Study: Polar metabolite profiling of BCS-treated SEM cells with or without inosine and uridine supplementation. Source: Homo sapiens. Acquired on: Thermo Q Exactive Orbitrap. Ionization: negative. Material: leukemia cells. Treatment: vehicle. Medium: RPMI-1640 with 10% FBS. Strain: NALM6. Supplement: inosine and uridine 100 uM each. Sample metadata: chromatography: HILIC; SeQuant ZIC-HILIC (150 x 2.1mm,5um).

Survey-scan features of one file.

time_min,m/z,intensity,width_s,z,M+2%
9.06,87.005,1.1e5,6,-,-
9.08,334.046,2.4e5,14,-,-
9.08,528.089,1.6e5,7,-,-
9.08,607.938,1.6e5,9,-,-
9.10,265.056,1.7e6,20,1,-
9.10,193.036,5.1e5,17,-,-
9.10,327.034,2.8e5,30,-,-
9.10,359.062,2.7e5,21,-,-
9.10,382.052,2.4e5,13,-,-
9.10,276.044,1.7e5,18,-,-
9.10,256.236,1.7e5,15,-,-
9.10,130.089,1.2e5,14,-,-
9.12,345.023,1.1e6,12,-,-
9.12,258.038,5.5e5,10,-,-
9.12,126.021,4.0e5,77,-,-
9.12,481.039,3.5e5,20,2,-
9.12,381.542,3.0e5,17,-,-
9.12,407.043,2.7e5,17,-,-
9.12,191.057,2.3e5,10,-,-
9.14,164.058,1.4e6,21,-,-
9.14,613.142,6.3e5,13,-,-
9.14,511.074,5.1e5,16,-,-
9.14,166.016,3.6e5,15,-,-
9.14,166.055,2.6e5,66,-,-
9.14,346.056,1.9e5,18,-,-
9.14,289.020,1.5e5,12,-,-
9.16,71.014,1.8e6,10,-,-
9.16,112.989,1.6e6,20,-,-
9.16,601.035,4.0e5,17,-,-
9.16,567.065,2.9e5,30,-,-
9.16,804.091,2.6e5,15,-,-
9.16,370.060,1.7e5,9,-,-
9.16,112.005,1.4e5,12,-,-
9.18,365.053,1.1e6,18,-,-
9.18,168.992,9.9e5,13,-,-
9.18,335.043,6.9e5,14,-,-
9.18,380.052,6.3e5,13,-,-
9.18,583.025,4.4e5,14,-,-
9.18,541.085,4.0e5,23,-,-
9.18,564.964,4.0e5,8,-,-
9.18,383.064,3.7e5,14,-,-
9.18,426.069,3.4e5,35,-,-
9.18,353.053,3.3e5,10,-,-
9.18,409.014,2.5e5,7,-,-
9.18,111.021,2.2e5,7,-,-
9.18,86.025,2.2e5,18,-,-
9.18,568.129,2.1e5,8,-,-
9.18,513.090,2.1e5,9,-,-
9.18,619.046,2.0e5,14,-,-
9.18,175.043,1.9e5,9,-,-
9.18,367.973,1.8e5,16,-,-
9.18,137.037,1.8e5,12,-,-
9.18,142.016,1.8e5,18,-,-
9.18,406.043,1.6e5,15,-,-
9.18,279.036,1.3e5,7,-,-
9.20,362.041,4.0e5,21,-,-
9.20,585.076,3.3e5,18,-,-
9.20,78.959,3.2e5,7,-,-
9.20,129.014,2.9e5,24,-,-
9.20,584.123,1.9e5,21,-,-
9.20,156.032,1.2e5,7,-,-
9.22,559.097,4.3e5,20,-,-
9.22,283.264,4.1e5,78,-,-
9.22,364.057,2.2e5,22,-,-
9.24,235.027,3.1e5,23,-,-
9.24,118.024,2.3e5,32,-,-
9.24,144.031,1.5e5,6,-,-
9.24,381.033,1.4e5,9,-,-
9.26,183.971,1.1e6,22,-,-
9.26,227.961,8.6e5,18,-,-
9.26,291.083,7.6e5,13,-,-
9.26,253.050,5.5e5,15,-,-
9.26,134.049,3.9e5,6,-,-
9.26,343.077,2.0e5,20,-,-
9.26,350.975,2.0e5,35,-,-
9.26,326.188,1.8e5,30,-,-
9.26,156.003,1.5e5,31,-,-
9.28,441.050,1.0e6,21,-,-
9.28,147.025,6.8e5,14,-,-
9.28,147.039,6.6e5,7,-,-
9.28,231.051,5.5e5,15,-,-
9.28,479.085,4.7e5,26,-,-
9.28,557.080,2.9e5,23,-,-
9.28,430.061,2.7e5,26,-,-
9.28,351.093,2.3e5,43,-,-
9.28,129.061,2.3e5,20,-,-
9.28,173.027,2.0e5,14,-,-
9.28,194.028,1.8e5,16,-,-
9.28,299.038,1.7e5,23,-,-
9.29,191.013,8.6e5,20,-,-
9.29,635.042,5.5e5,17,-,-
9.29,259.984,4.4e5,39,-,-
9.29,191.009,4.3e5,23,-,-
9.29,202.073,4.1e5,22,-,-
9.29,281.028,3.6e5,26,-,-
9.29,422.004,2.3e5,25,-,-
9.29,294.993,2.3e5,35,-,-
9.29,297.153,2.3e5,59,-,-
9.29,147.020,2.1e5,13,-,-
9.29,288.987,1.7e5,12,-,-
9.29,91.022,1.2e5,14,-,-
9.31,443.013,1.7e6,20,1,-
9.31,131.000,1.3e6,26,-,-
9.31,617.032,1.1e6,14,1,-
9.31,88.988,8.1e5,62,-,-
9.31,129.026,7.8e5,24,-,-
9.31,129.025,6.3e5,25,-,-
9.31,586.992,5.4e5,23,-,-
9.31,343.028,4.8e5,22,-,-
9.31,86.033,4.8e5,18,-,-
9.31,755.079,4.6e5,16,-,-
9.31,172.026,3.1e5,33,-,-
9.31,619.082,3.0e5,15,-,-
9.31,505.031,2.0e5,25,-,-
9.33,423.039,1.3e6,22,-,-
9.33,217.016,9.1e5,28,-,-
9.33,599.019,8.4e5,17,-,-
9.33,396.970,3.6e5,15,-,-
9.33,566.113,2.1e5,16,-,-
9.33,348.045,2.0e5,20,-,-
9.33,251.018,1.9e5,20,-,-
9.33,442.053,1.7e5,23,-,-
9.33,379.007,1.7e5,20,-,-
9.33,281.051,1.4e5,18,-,-
9.35,405.029,7.2e5,10,-,-
9.35,161.010,7.1e5,68,-,-
9.35,601.070,5.9e5,16,-,-
9.35,258.985,5.8e5,10,-,-
9.35,461.024,5.4e5,10,-,-
9.35,583.060,3.2e5,17,-,-
9.35,229.987,3.0e5,22,-,-
9.35,216.020,2.7e5,18,-,-
9.35,183.007,2.3e5,17,-,-
9.35,362.993,2.2e5,43,-,-
9.35,522.091,1.6e5,18,-,-
9.35,102.263,1.3e5,17,-,-
9.37,152.982,8.7e5,35,-,-
9.37,147.025,8.2e5,17,-,-
9.37,208.047,5.2e5,17,-,-
9.37,361.039,3.9e5,18,-,-
9.37,146.985,3.0e5,23,-,-
9.37,114.021,2.5e5,12,-,-
9.37,84.017,2.5e5,22,-,-
9.37,421.039,2.0e5,14,-,-
9.37,123.010,1.6e5,8,-,-
9.39,149.035,1.6e6,22,-,-
9.39,73.029,9.7e5,17,-,-
9.39,520.990,6.2e5,15,-,-
9.39,502.980,5.3e5,21,1,-
9.39,207.052,4.8e5,31,-,-
9.39,129.027,3.2e5,22,-,-
9.39,191.005,3.0e5,22,-,-
9.39,147.020,2.7e5,16,-,-
9.39,233.031,1.7e5,18,-,-
9.39,549.093,1.6e5,10,-,-
9.39,205.160,1.5e5,37,-,-
9.39,137.037,1.2e5,6,-,-
9.41,146.019,4.8e5,23,-,-
9.41,129.032,3.1e5,3,-,-
9.41,366.068,2.8e5,16,-,-
9.41,426.938,2.7e5,15,-,-
9.41,147.044,1.9e5,7,-,-
9.41,168.014,1.6e5,28,-,-
9.43,174.014,3.2e5,30,-,-
9.45,213.002,2.9e5,32,-,-
9.47,441.069,6.8e5,37,-,-
9.47,615.016,3.8e5,15,-,-
9.47,89.013,3.0e5,24,-,-
9.47,251.041,2.9e5,20,-,-
9.47,455.084,1.9e5,14,-,-
9.47,108.004,1.9e5,16,-,-
9.49,417.052,1.6e6,14,1,-
9.49,440.998,1.2e6,13,1,-
9.49,147.025,6.8e5,16,-,-
9.49,421.024,4.5e5,14,-,-
9.49,189.022,4.3e5,14,-,-
9.49,422.987,3.0e5,12,-,-
9.49,459.007,2.7e5,6,-,-
9.49,518.974,2.3e5,14,-,-
9.49,322.980,2.2e5,53,-,-
9.49,112.005,2.0e5,15,-,-
9.49,116.984,1.7e5,31,-,-
9.49,438.982,1.7e5,14,-,-
9.49,339.959,1.3e5,9,-,-
9.49,363.056,1.2e5,17,-,-
9.49,319.048,1.2e5,17,-,-
9.49,188.026,1.1e5,12,-,-
9.51,415.036,1.8e6,13,1,-
9.51,399.042,1.7e6,16,1,-
9.51,504.009,3.8e5,7,-,-
9.51,437.018,3.5e5,12,-,-
9.51,190.952,3.1e5,24,-,-
9.51,368.008,3.0e5,20,-,-
9.51,204.999,2.6e5,22,-,-
9.51,439.034,2.3e5,9,-,-
9.51,633.026,2.2e5,15,-,-
9.51,405.048,1.8e5,20,-,-
9.51,232.015,1.7e5,12,-,-
9.51,189.005,1.6e5,22,-,-
9.51,143.109,1.5e5,7,-,-
9.51,131.017,1.3e5,9,-,-
9.53,147.026,5.6e5,8,-,-
9.53,208.986,1.6e5,19,-,-
9.53,186.954,1.4e5,16,-,-
9.53,437.033,1.4e5,10,-,-
9.54,233.011,5.4e5,21,-,-
9.54,119.000,3.9e5,18,-,-
9.54,165.030,3.1e5,10,-,-
9.54,229.012,2.6e5,23,-,-
9.54,275.013,2.5e5,110,-,-
9.54,520.003,1.9e5,14,-,-
9.54,469.083,1.6e5,16,-,-
9.54,77.013,9.5e4,15,-,-
9.56,110.026,1.1e6,171,-,-
9.56,372.003,6.1e5,17,-,-
9.56,78.959,2.4e5,5,-,-
9.56,93.034,1.4e5,7,-,-
9.56,102.020,1.3e5,10,-,-
9.56,130.089,1.2e5,35,-,-
9.56,313.004,1.2e5,10,-,-
9.58,201.005,1.6e6,25,-,-
9.58,100.040,7.3e5,46,-,-
9.58,294.083,3.1e5,38,-,-
9.58,453.993,1.8e5,15,-,-
9.58,467.045,1.6e5,10,-,-
9.58,154.982,1.5e5,30,-,-
9.58,111.021,1.4e5,10,-,-
9.58,367.973,1.3e5,27,-,-
9.60,493.064,2.6e5,65,-,-
9.60,242.176,2.1e5,33,-,-
9.60,304.991,1.6e5,8,-,-
9.60,244.059,1.3e5,29,-,-
9.62,88.988,7.5e5,7,-,-
9.62,602.987,4.0e5,24,-,-
9.62,396.970,3.4e5,7,-,-
9.62,223.025,2.2e5,15,-,-
9.62,382.051,2.0e5,28,-,-
9.62,174.965,1.6e5,22,-,-
9.62,394.991,1.6e5,13,-,-
9.62,260.992,1.5e5,29,-,-
9.62,359.026,1.5e5,22,-,-
9.62,555.065,1.4e5,23,-,-
9.62,241.036,1.4e5,30,-,-
9.62,82.030,1.3e5,20,-,-
9.62,393.067,1.2e5,20,-,-
9.62,225.041,1.1e5,10,-,-
9.62,343.078,1.1e5,6,-,-
9.64,259.022,1.2e6,20,-,-
9.64,191.013,2.2e5,8,-,-
9.64,531.083,2.0e5,16,-,-
9.64,440.073,1.8e5,22,-,-
9.64,369.987,1.6e5,16,-,-
9.64,334.046,1.6e5,22,-,-
9.64,469.060,1.5e5,12,-,-
9.64,276.072,1.4e5,24,-,-
9.64,209.026,1.1e5,7,-,-
9.66,103.004,1.1e6,17,-,-
9.66,307.007,3.6e5,14,-,-
9.66,279.035,2.8e5,16,-,-
9.66,285.025,2.1e5,19,-,-
9.66,84.009,1.9e5,39,-,-
9.66,202.008,1.5e5,21,-,-
9.66,205.036,1.1e5,22,-,-
9.68,245.971,1.8e6,23,1,-
9.68,117.021,1.6e6,21,-,-
9.68,578.960,1.3e6,30,-,-
9.68,293.051,5.1e5,22,-,-
9.68,288.996,3.1e5,16,-,-
9.68,320.062,3.0e5,16,-,-
9.68,492.941,2.6e5,13,-,-
9.68,116.037,2.5e5,37,-,-
9.68,291.036,1.6e5,35,-,-
9.68,197.978,1.5e5,9,-,-
9.68,203.021,1.5e5,13,-,-
9.68,302.052,1.4e5,16,-,-
9.68,349.040,1.3e5,19,-,-
9.68,335.062,1.2e5,9,-,-
9.68,99.010,9.4e4,5,-,-
9.68,136.005,9.1e4,8,-,-
9.68,336.046,8.6e4,7,-,-
9.70,78.959,4.0e5,12,-,-
9.70,334.063,2.6e5,13,-,-
9.70,437.074,1.8e5,27,-,-
9.70,81.046,1.5e5,42,-,-
9.70,144.031,1.5e5,13,-,-
9.70,94.030,7.6e4,8,-,-
9.72,513.090,1.5e5,31,-,-
9.72,198.005,1.4e5,27,-,-
9.72,185.113,1.1e5,9,-,-
9.72,227.202,1.0e5,20,-,-
9.72,458.039,9.0e4,7,-,-
9.74,337.041,1.0e6,17,1,-
9.74,178.993,1.9e5,29,-,-
9.74,172.959,1.5e5,28,-,-
9.74,442.073,1.2e5,21,-,-
9.74,325.041,1.2e5,9,-,-
9.74,193.008,9.1e4,14,-,-
9.74,93.034,9.0e4,5,-,-
9.76,369.031,3.7e5,15,-,-
9.76,116.008,3.6e5,14,-,-
9.76,366.997,1.7e5,10,-,-
9.76,417.067,1.4e5,28,-,-
9.76,197.997,1.4e5,26,-,-
9.76,261.042,1.1e5,7,-,-
9.78,332.031,1.4e6,12,-,-
9.78,305.032,7.7e5,13,-,-
9.78,159.012,4.4e5,10,-,-
9.78,133.020,3.6e5,14,-,-
9.78,308.992,2.2e5,7,-,-
9.78,131.017,1.9e5,12,-,-
9.78,291.008,9.6e4,12,-,-
9.80,350.041,1.6e6,12,-,-
9.80,376.021,1.5e6,14,-,-
9.80,318.015,1.3e6,10,-,-
9.80,71.014,1.0e6,19,-,-
9.80,362.005,5.1e5,10,-,-
9.80,309.046,4.8e5,19,-,-
9.80,203.001,3.1e5,13,-,-
9.80,247.027,2.8e5,7,-,-
9.80,410.987,2.4e5,13,-,-
9.80,483.080,2.0e5,14,-,-
9.80,335.976,1.9e5,26,-,-
9.80,381.981,1.6e5,32,-,-
9.80,183.014,1.5e5,22,-,-
9.80,288.975,1.3e5,16,-,-
9.80,221.031,1.1e5,12,-,-
9.80,137.029,1.1e5,7,-,-
9.80,139.016,8.7e4,6,-,-
9.81,361.021,1.8e6,14,1,-
9.81,317.032,1.4e6,10,1,-
9.81,274.025,1.1e6,8,-,-
9.81,360.026,4.4e5,12,-,-
9.81,579.962,3.2e5,26,-,-
9.81,321.027,3.1e5,15,-,-
9.81,277.037,2.6e5,17,-,-
9.81,465.069,2.6e5,12,-,-
9.81,345.058,2.4e5,16,-,-
9.81,387.042,2.3e5,15,-,-
9.81,580.956,2.0e5,28,-,-
9.81,304.037,1.8e5,14,-,-
9.81,236.988,1.6e5,10,-,-
9.81,491.048,1.4e5,14,-,-
9.81,287.041,1.1e5,34,-,-
9.81,91.022,1.1e5,20,-,-
9.83,316.036,3.9e5,10,-,-
9.83,273.073,3.4e5,13,-,-
9.83,187.026,2.0e5,45,-,-
9.83,352.982,1.2e5,8,-,-
9.83,397.079,1.1e5,9,-,-
9.83,306.035,1.1e5,7,-,-
9.83,221.067,1.1e5,10,-,-
9.83,243.062,1.0e5,8,-,-
9.83,119.018,9.9e4,8,-,-
9.85,133.011,3.6e5,13,-,-
9.85,131.036,3.1e5,16,-,-
9.85,373.022,2.2e5,8,-,-
9.85,359.007,2.0e5,7,-,-
9.85,281.051,1.8e5,14,-,-
9.85,451.051,1.6e5,24,-,-
9.85,321.016,1.3e5,9,-,-
9.85,133.024,1.2e5,8,-,-
9.85,151.995,1.1e5,12,-,-
9.85,431.083,9.4e4,13,-,-
9.85,479.049,8.3e4,9,-,-
9.87,161.047,9.8e5,15,1,-
9.87,379.068,5.7e5,23,-,-
9.87,347.002,2.9e5,10,-,-
9.87,185.010,2.8e5,24,-,-
9.87,239.078,2.3e5,12,-,-
9.87,279.072,2.0e5,15,-,-
9.87,315.016,2.0e5,10,-,-
9.87,238.979,1.9e5,38,-,-
9.87,407.063,1.6e5,14,-,-
9.87,248.973,1.1e5,17,-,-
9.89,365.036,1.6e6,12,1,-
9.89,564.964,4.0e5,10,-,-
9.89,521.059,3.9e5,24,-,-
9.89,461.057,2.9e5,13,1,83
9.89,381.067,2.8e5,23,-,-
9.89,579.102,1.9e5,9,-,-
9.89,507.043,1.9e5,6,-,-
9.89,200.987,1.8e5,29,-,-
9.89,509.059,1.5e5,22,-,-
9.89,520.062,1.5e5,15,-,-
9.89,202.036,1.4e5,24,-,-
9.89,395.063,1.4e5,19,-,-
9.89,463.072,1.1e5,17,-,-
9.89,480.068,1.0e5,9,-,-
9.89,150.981,9.4e4,9,-,-
9.91,321.046,1.4e6,13,1,-
9.91,539.069,4.7e5,15,-,-
9.91,467.084,3.9e5,16,-,-
9.91,481.064,3.2e5,15,-,-
9.91,307.031,2.2e5,12,-,-
9.91,276.987,1.4e5,31,-,-
9.91,343.007,1.1e5,6,-,-
9.93,323.062,1.6e6,42,-,-
9.93,537.053,8.1e5,7,-,-
9.93,303.036,7.6e5,17,-,-
9.93,389.017,5.9e5,10,1,-
